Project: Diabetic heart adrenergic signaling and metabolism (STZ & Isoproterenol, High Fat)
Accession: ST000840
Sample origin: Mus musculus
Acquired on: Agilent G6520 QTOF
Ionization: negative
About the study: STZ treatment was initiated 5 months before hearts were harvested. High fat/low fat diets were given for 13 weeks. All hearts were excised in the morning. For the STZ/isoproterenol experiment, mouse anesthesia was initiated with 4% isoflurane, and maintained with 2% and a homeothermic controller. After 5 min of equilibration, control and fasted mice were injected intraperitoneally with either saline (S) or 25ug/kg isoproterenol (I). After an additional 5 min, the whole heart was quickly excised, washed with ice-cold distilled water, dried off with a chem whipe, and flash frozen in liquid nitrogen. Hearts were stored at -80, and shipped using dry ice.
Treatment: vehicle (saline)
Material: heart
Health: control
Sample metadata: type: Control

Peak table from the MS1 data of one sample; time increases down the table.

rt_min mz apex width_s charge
4.25 146.017 7.9e2 6 -
4.26 535.282 2.2e3 15 -
4.26 71.009 1.4e3 44 -
4.26 800.508 8.2e2 12 -
4.26 343.111 8.1e2 10 -
4.28 557.265 2.4e3 13 -
4.28 1037.037 2.1e3 34 1
4.28 600.210 1.3e3 56 -
4.29 218.022 1.7e3 13 -
4.29 123.999 1.1e3 36 -
4.29 796.494 1.1e3 21 -
4.29 322.227 9.7e2 6 -
4.29 422.210 8.9e2 43 -
4.31 271.213 3.4e3 11 -
4.31 326.297 2.7e3 24 -
4.31 297.127 2.2e3 34 -
4.31 876.538 2.1e3 43 -
4.31 383.263 1.6e3 14 -
4.31 609.349 1.3e3 24 -
4.31 176.032 1.2e3 65 -
4.31 210.062 9.1e2 11 -
4.31 407.289 8.8e2 9 -
4.31 439.268 8.1e2 9 -
4.33 599.208 2.7e3 52 -
4.33 198.063 2.3e3 33 -
4.33 533.265 1.6e3 16 -
4.33 302.204 1.4e3 17 -
4.33 248.162 1.1e3 7 -
4.33 611.353 9.6e2 22 -
4.34 156.054 2.5e3 24 -
4.34 531.252 1.9e3 17 1
4.34 283.014 1.6e3 20 -
4.34 407.140 1.5e3 49 -
4.34 322.231 1.4e3 11 -
4.34 573.374 9.9e2 14 -
4.34 601.207 9.7e2 32 -
4.36 118.068 2.9e3 40 -
4.36 233.141 1.7e3 14 -
4.36 93.028 1.7e3 54 -
4.36 465.130 1.4e3 12 -
4.36 146.072 1.2e3 18 -
4.38 359.205 3.1e3 21 1
4.38 588.442 1.9e3 30 1
4.38 377.066 1.1e3 13 -
4.38 1148.165 1.1e3 11 -
4.39 479.155 1.1e3 22 1
4.39 215.154 9.2e2 11 -
4.39 828.490 9.0e2 10 -
4.39 555.135 8.5e2 15 -
4.39 960.590 8.2e2 23 -
4.39 363.213 8.0e2 7 -
4.39 117.164 8.0e2 25 -
4.41 285.086 2.8e3 152 -
4.41 109.022 2.2e3 8 -
4.41 785.473 1.2e3 14 -
4.41 172.947 9.4e2 21 -
4.43 406.140 3.5e3 57 -
4.43 235.158 1.8e3 13 -
4.43 224.051 1.2e3 16 -
4.44 166.019 3.5e3 37 -
4.44 309.192 3.4e3 23 -
4.44 211.068 2.2e3 129 -
4.44 959.588 1.3e3 23 -
4.44 379.078 1.2e3 9 -
4.44 359.101 9.5e2 30 -
4.44 497.269 8.0e2 19 -
4.48 211.157 1.9e3 17 -
4.48 711.914 8.9e2 30 -
4.49 265.159 2.0e3 17 -
4.49 157.112 1.4e3 34 -
4.49 425.347 1.0e3 10 -
4.49 92.921 8.4e2 43 -
4.51 806.528 1.2e3 8 -
4.51 923.602 1.1e3 21 -
4.53 299.187 3.2e3 14 -
4.53 229.134 2.1e3 14 -
4.53 300.246 1.5e3 21 -
4.53 350.222 8.9e2 21 -
4.53 245.966 7.9e2 47 -
4.54 355.236 1.9e3 17 1
4.54 291.178 9.0e2 13 -
4.54 785.465 8.2e2 11 -
4.56 409.287 1.9e3 17 1
4.56 88.119 1.2e3 13 -
4.56 244.185 9.8e2 9 -
4.56 680.585 8.6e2 23 -
4.58 269.114 4.1e3 23 -
4.58 221.142 3.3e3 19 -
4.58 271.093 1.7e3 6 -
4.58 361.220 1.7e3 50 -
4.58 365.222 1.4e3 8 -
4.58 128.060 8.4e2 32 -
4.59 921.599 4.4e3 32 1
4.59 407.136 1.4e3 10 -
4.59 768.505 1.0e3 9 -
4.61 113.045 1.1e3 26 -
4.61 335.208 9.3e2 33 -
4.61 344.116 8.3e2 13 -
4.61 286.089 8.2e2 18 -
4.63 242.171 2.1e3 20 -
4.63 407.272 1.6e3 16 -
4.63 570.442 1.5e3 60 -
4.63 479.158 9.4e2 7 -
4.63 761.535 9.2e2 11 -
4.63 505.236 8.7e2 11 -
4.63 480.292 8.3e2 5 -
4.66 806.521 1.5e3 25 -
4.66 594.486 8.2e2 55 -
4.68 341.058 2.6e3 22 -
4.68 367.333 1.6e3 20 -
4.68 170.001 1.0e3 20 -
4.71 198.146 1.7e3 19 -
4.71 212.055 1.2e3 19 -
4.71 901.464 1.2e3 64 -
4.73 436.146 2.4e3 58 -
4.73 891.555 1.2e3 19 -
4.73 335.204 9.1e2 16 -
4.74 153.011 2.1e3 9 -
4.74 385.242 1.8e3 19 1
4.74 203.982 1.2e3 30 -
4.74 164.175 8.4e2 18 -
4.74 359.112 7.9e2 9 -
4.76 168.009 1.2e3 48 -
4.78 204.073 2.4e3 23 -
4.78 288.067 2.1e3 25 -
4.78 465.135 1.0e3 14 -
4.78 343.086 1.0e3 9 -
4.78 112.978 1.0e3 11 -
4.79 195.127 2.2e3 23 -
4.79 288.070 1.9e3 15 -
4.79 744.504 1.1e3 28 -
4.79 474.174 9.2e2 24 -
4.79 480.288 8.0e2 24 -
4.81 898.458 2.7e3 63 -
4.81 341.062 2.5e3 42 -
4.81 900.460 2.2e3 66 -
4.81 317.107 8.4e2 29 -
4.86 147.036 3.2e3 27 -
4.86 993.548 3.0e3 61 -
4.86 770.478 2.5e3 30 -
4.86 145.992 2.4e3 70 -
4.86 264.045 1.3e3 31 -
4.86 359.106 8.5e2 16 -
4.88 940.561 2.2e3 27 1
4.89 899.462 1.6e3 57 -
4.89 212.057 1.4e3 12 -
4.89 658.548 8.4e2 32 -
4.89 172.949 8.2e2 24 -
4.89 341.316 8.2e2 28 -
4.89 969.598 8.0e2 14 1
4.91 236.092 2.0e3 16 -
4.91 772.491 1.8e3 44 -
4.91 201.137 1.7e3 12 -
4.91 237.137 1.1e3 12 -
4.91 255.362 9.2e2 42 -
4.93 168.997 2.4e3 35 -
4.93 185.143 2.4e3 18 -
4.93 995.547 1.5e3 66 1
4.93 318.046 8.9e2 30 -
4.94 311.272 1.4e3 16 -
4.94 297.153 1.2e3 9 -
4.94 534.465 1.1e3 53 -
4.94 217.018 9.3e2 21 -
4.96 241.079 1.8e3 56 -
4.96 220.134 1.6e3 17 -
4.96 193.111 1.1e3 17 -
4.97 751.500 2.3e3 16 -
4.97 361.223 1.3e3 9 -
4.97 271.097 1.2e3 5 -
4.99 271.213 4.3e3 22 1
4.99 337.222 1.7e3 34 -
4.99 224.159 9.0e2 8 -
4.99 1069.577 8.8e2 22 1
4.99 203.984 8.6e2 16 -
4.99 747.467 7.9e2 23 -
5.01 771.487 3.9e3 41 -
5.02 311.208 3.7e3 28 1
5.02 343.101 1.2e3 10 -
5.02 116.161 1.1e3 10 -
5.02 1033.601 9.3e2 39 -
5.04 221.059 1.1e3 19 -
5.04 778.529 1.1e3 41 -
5.04 147.986 1.0e3 69 -
5.04 272.215 1.0e3 6 -
5.06 97.021 1.6e3 64 -
5.07 479.154 9.2e2 22 -
5.09 359.112 8.5e2 14 -
5.11 228.069 3.8e3 40 1
5.11 98.000 1.6e3 30 -
5.11 269.126 1.3e3 10 -
5.11 474.170 1.2e3 53 -
5.11 381.104 1.2e3 18 -
5.11 711.914 8.6e2 44 -
5.12 845.504 1.0e3 25 -
5.14 1088.637 1.4e3 58 1
5.14 271.094 9.4e2 17 -
5.14 357.030 8.8e2 26 -
5.16 994.550 1.8e3 57 -
5.16 150.032 1.3e3 40 -
5.16 357.215 9.2e2 16 -
5.17 473.161 2.5e3 54 -
5.19 187.123 4.4e3 18 1
5.21 379.340 1.6e3 37 -
5.21 343.100 1.4e3 19 -
5.21 452.119 1.1e3 43 -
5.21 287.149 9.9e2 6 -
5.22 751.516 2.6e3 13 -
5.22 752.495 9.5e2 18 -
5.22 937.967 9.2e2 12 -
5.24 751.426 2.1e3 13 -
5.24 170.003 1.0e3 45 -
5.24 381.098 8.1e2 14 -
5.26 938.601 3.4e3 62 -
5.26 837.516 2.4e3 70 -
5.26 311.275 1.1e3 14 -
5.26 306.233 8.8e2 20 -
5.27 810.478 1.2e3 70 -
5.27 306.237 8.2e2 7 -
5.27 501.231 7.9e2 7 -
5.29 212.055 1.6e3 53 -
5.29 778.529 1.3e3 66 -
5.29 221.060 1.2e3 6 -
5.29 963.611 9.6e2 47 -
5.31 751.494 2.4e3 6 -
5.31 794.498 2.0e3 26 -
5.31 380.074 1.1e3 41 -
5.31 752.518 1.1e3 26 -
5.32 496.141 1.3e3 24 1
5.32 832.596 1.3e3 48 -
5.34 169.113 2.1e3 25 -
5.34 845.514 1.2e3 28 -
5.36 961.605 4.2e3 50 -
5.36 1051.028 1.7e3 69 -
5.36 281.382 8.4e2 18 -
5.37 761.468 1.8e3 40 -
5.37 212.051 1.4e3 7 -
5.37 341.067 1.4e3 15 -
5.37 310.109 1.2e3 23 -
5.37 478.059 1.0e3 10 -
5.37 168.012 9.0e2 12 -
5.39 793.499 4.0e3 9 -
5.39 211.990 3.6e3 11 1
5.39 573.145 1.1e3 10 -
5.39 257.215 8.4e2 10 -
5.41 354.329 1.5e3 32 -
5.41 241.200 1.2e3 11 -
5.41 737.504 1.1e3 64 -
5.41 965.974 1.0e3 10 -
5.41 811.485 8.0e2 19 -
5.44 89.036 2.4e3 63 -
5.46 501.222 1.5e3 26 1
5.46 421.203 1.4e3 12 -
5.46 149.037 1.1e3 58 -
5.46 680.589 1.1e3 63 -
5.46 309.192 9.4e2 14 -
5.47 962.609 2.6e3 51 -
5.47 309.195 8.5e2 27 -
5.49 436.140 1.9e3 21 -
5.49 292.154 1.7e3 16 -
5.49 306.036 9.9e2 26 -
5.49 176.036 8.5e2 8 -
5.51 315.238 4.1e3 24 1
5.51 760.462 3.6e3 55 -
5.51 806.523 1.4e3 71 -
5.51 443.113 9.2e2 22 -
5.52 620.573 1.3e3 156 -
5.52 720.444 1.1e3 75 -
5.52 293.164 9.4e2 9 -
5.52 310.264 9.1e2 9 -
5.54 1130.557 1.4e3 33 1
5.54 287.147 9.7e2 18 -
5.54 1110.577 9.3e2 36 1
5.56 1074.606 2.7e3 37 -
5.56 271.088 1.4e3 22 -
5.56 696.227 1.1e3 9 -
5.57 436.080 2.3e3 22 -
5.57 919.594 2.0e3 47 1
5.57 536.135 1.4e3 33 -
5.57 421.208 1.2e3 10 -
5.57 1132.598 8.3e2 18 -
5.59 304.038 2.4e3 42 -
5.59 543.117 1.9e3 30 -
5.59 761.544 1.6e3 31 -
5.60 911.590 4.3e3 47 1
5.60 891.562 4.1e3 59 -
5.60 313.223 3.0e3 26 1
5.60 478.063 1.3e3 41 -
5.60 752.515 8.6e2 31 -
5.62 1108.574 1.7e3 33 1
5.62 696.232 1.4e3 19 -
5.62 1075.608 1.1e3 42 -
5.64 136.024 4.1e3 43 -
5.64 1098.615 1.1e3 39 -
5.64 167.098 8.3e2 21 -
5.65 581.207 1.5e3 29 1
5.67 762.521 9.4e2 11 -
5.67 938.958 8.5e2 146 -
5.67 544.106 8.2e2 14 -
5.69 326.019 1.7e3 43 -
5.69 407.136 1.3e3 49 -
5.69 870.535 8.7e2 21 -
5.69 763.539 8.5e2 35 -
5.70 108.013 3.4e3 36 -
5.70 718.213 1.7e3 30 -
5.70 600.208 8.6e2 8 -
5.72 892.551 3.3e3 66 -
5.72 719.441 2.4e3 72 -
5.72 751.427 1.9e3 8 1
5.72 269.233 1.0e3 11 -
5.74 486.117 4.5e3 35 -
5.74 768.520 1.4e3 29 -
5.74 168.009 1.2e3 26 -
5.74 213.133 9.0e2 9 -
5.75 180.048 1.4e3 54 -
5.75 573.087 1.0e3 21 -
5.75 188.125 8.3e2 27 -
5.77 777.526 1.8e3 71 -
5.77 857.331 1.2e3 23 -
5.77 906.548 1.1e3 26 1
5.77 1159.952 1.1e3 127 -
5.77 436.081 1.0e3 14 -
5.79 609.165 2.1e3 39 -
5.79 177.031 1.2e3 18 -
5.79 206.999 8.9e2 13 -
5.79 342.987 8.1e2 31 -
5.79 502.093 8.0e2 12 -
5.80 1048.598 2.3e3 30 -
5.80 487.120 1.1e3 31 -
5.80 157.003 9.5e2 31 -
5.80 913.594 9.1e2 73 -
5.80 649.214 8.4e2 24 -
5.82 222.079 1.8e3 17 -
5.82 340.989 1.6e3 42 -
5.82 141.007 1.4e3 60 -
5.84 327.014 3.8e3 40 1
5.84 488.115 2.0e3 31 -
5.84 647.215 1.5e3 29 -
5.84 254.062 1.1e3 41 -
5.84 341.075 9.5e2 8 -
5.84 359.100 9.1e2 42 -
5.84 813.512 9.0e2 18 -
5.84 134.024 8.6e2 19 -
5.84 430.164 8.3e2 39 -
5.84 502.087 8.2e2 21 -
5.84 727.518 8.1e2 18 -
5.85 289.041 3.9e3 27 -
5.85 625.235 1.8e3 27 1
5.85 893.553 1.8e3 55 -
5.85 1049.600 1.5e3 33 1
5.85 615.071 9.4e2 32 -
5.85 382.972 7.9e2 45 -
5.87 465.141 2.1e3 47 -
5.87 466.133 2.0e3 36 -
5.87 680.589 1.1e3 32 -
5.87 269.231 1.0e3 25 -
5.87 1121.981 9.0e2 379 -
5.89 403.339 1.3e3 38 -
5.89 488.227 1.2e3 35 -
5.89 1056.598 1.1e3 36 1
5.90 841.935 2.2e3 253 -
5.90 845.518 1.8e3 12 -
5.90 213.136 1.1e3 14 -
5.90 241.201 9.6e2 20 -
5.92 810.494 9.6e2 56 -
5.94 171.123 1.1e3 33 -
5.95 1056.605 9.0e2 8 1
5.95 807.521 8.2e2 10 -
5.97 239.064 2.3e3 74 -
5.97 353.328 1.2e3 10 -
5.97 185.108 9.5e2 29 -
5.99 101.017 1.9e3 46 -
5.99 161.035 1.7e3 80 -
5.99 737.497 9.3e2 9 -
5.99 807.536 8.0e2 22 -
6.00 393.355 2.1e3 53 1
6.02 198.061 1.9e3 59 -
6.02 173.102 1.5e3 13 -
6.02 559.448 9.5e2 42 -
6.02 764.516 8.0e2 22 1
6.04 160.089 1.5e3 41 -
6.04 217.017 9.6e2 38 -
6.05 407.142 1.0e3 13 -
6.05 171.091 8.8e2 16 -
6.05 1024.595 8.4e2 24 1
6.07 769.483 2.1e3 36 -
6.09 155.097 2.3e3 22 -
6.09 721.453 2.0e3 51 -
6.09 882.545 1.0e3 17 1
6.09 262.115 9.7e2 39 -
6.09 670.561 7.9e2 32 -
6.10 249.133 2.0e3 17 -
6.10 695.438 1.2e3 38 -
6.10 875.564 9.6e2 30 -
6.12 780.521 2.3e3 70 -
6.12 222.088 1.1e3 22 -
6.12 479.154 9.3e2 105 -
6.14 895.572 9.7e2 54 -
6.15 766.506 3.4e3 51 1
6.15 722.457 1.3e3 48 -
6.15 753.445 1.1e3 34 -
